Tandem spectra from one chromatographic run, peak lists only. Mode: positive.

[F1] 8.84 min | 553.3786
553.382  1000
551.511  142
155.179  140
313.322  119
540.301  114
166.944  112
203.911  104
314.315  104
550.902  104
384.973  99

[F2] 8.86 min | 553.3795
553.386  1000
313.305  173
351.274  160
536.990  157
402.752  148
99.047  129
309.115  129
528.002  120
481.247  111
325.850  109

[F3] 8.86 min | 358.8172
208.910  1000
190.901  798
191.912  476
188.916  357
324.244  333
263.120  313
225.225  294
157.086  282
206.918  282
165.162  258

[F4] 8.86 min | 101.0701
101.072  1000
101.099  225

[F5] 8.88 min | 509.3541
509.357  1000
117.089  528
126.132  477
228.267  457
82.957  412
118.895  402
489.820  392
175.137  377
459.302  372
90.977  347

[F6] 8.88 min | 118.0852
118.085  1000
99.512  217

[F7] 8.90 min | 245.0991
245.101  1000
185.157  236
137.080  166
179.976  138
185.886  88
159.086  45
189.180  45

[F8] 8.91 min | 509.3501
509.357  1000
489.807  508
156.990  484
244.848  379
356.824  375
340.800  359
181.137  336
342.915  336
444.748  336
262.851  277

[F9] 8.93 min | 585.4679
585.473  1000
89.060  88
266.886  64
583.412  51
241.193  46
555.682  45
382.840  42
198.867  38
442.794  37
307.805  29

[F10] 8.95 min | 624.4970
624.500  1000
308.221  253
622.035  134
402.339  127
292.233  77
335.275  73
190.902  63
257.876  57
432.342  54
103.073  49

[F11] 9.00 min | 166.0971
166.095  1000
125.081  351
109.102  185
124.090  155
149.079  91

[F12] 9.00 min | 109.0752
109.076  1000

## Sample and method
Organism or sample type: Homo sapiens
Acquired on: maXis
Extract: ethanol-water 1:1
Method: C18 reverse phase, ESI positive, maXis
Material: facial skin swab
Clinical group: healthy
Study: Shiseido skin samples
MassIVE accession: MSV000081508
